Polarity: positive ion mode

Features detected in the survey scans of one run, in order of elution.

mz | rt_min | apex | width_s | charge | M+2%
310.533 | 2.40 | 5.3e3 | 2 | - | -
449.259 | 2.40 | 4.5e3 | 3 | - | -
692.045 | 2.40 | 4.1e3 | 2 | - | -
257.979 | 2.41 | 3.7e3 | 7 | - | -
392.714 | 2.41 | 1.0e4 | 3 | - | -
616.272 | 2.41 | 5.5e3 | 2 | - | -
404.896 | 2.41 | 4.0e3 | 2 | - | -
596.321 | 2.42 | 2.0e4 | 2 | 1 | -
261.143 | 2.42 | 1.8e4 | 2 | 1 | -
277.120 | 2.42 | 1.4e4 | 2 | - | -
450.221 | 2.42 | 1.2e4 | 2 | 3 | -
431.568 | 2.42 | 6.6e3 | 2 | - | -
674.822 | 2.42 | 6.0e3 | 2 | 2 | -
348.665 | 2.42 | 5.5e3 | 2 | - | -
337.919 | 2.42 | 5.1e3 | 2 | - | -
546.264 | 2.42 | 4.6e3 | 3 | - | -
404.476 | 2.42 | 3.8e3 | 2 | - | -
338.170 | 2.42 | 3.7e3 | 3 | - | -
362.190 | 2.42 | 1.5e4 | 2 | - | -
586.395 | 2.42 | 1.4e4 | 2 | 1 | -
718.309 | 2.42 | 7.9e3 | 2 | 1 | -
390.192 | 2.42 | 6.5e3 | 2 | - | -
676.335 | 2.42 | 4.1e3 | 3 | - | -
452.495 | 2.42 | 4.0e3 | 2 | - | -
416.288 | 2.43 | 2.1e4 | 2 | 1 | -
231.169 | 2.43 | 1.5e4 | 2 | - | -
352.149 | 2.43 | 7.2e3 | 2 | - | -
457.223 | 2.43 | 7.0e3 | 1 | - | -
608.374 | 2.43 | 6.5e3 | 2 | - | -
469.241 | 2.43 | 5.2e3 | 3 | 2 | -
630.351 | 2.43 | 5.1e3 | 2 | - | -
536.757 | 2.43 | 4.9e3 | 2 | - | -
332.695 | 2.43 | 4.4e3 | 2 | 2 | -
536.505 | 2.43 | 4.3e3 | 2 | - | -
171.114 | 2.43 | 3.8e3 | 2 | - | -
586.389 | 2.43 | 1.5e4 | 2 | 1 | -
471.782 | 2.43 | 8.0e3 | 3 | 2 | -
428.251 | 2.43 | 4.2e3 | 10 | - | -
446.571 | 2.43 | 3.8e3 | 2 | 3 | -
283.175 | 2.44 | 1.4e4 | 2 | - | -
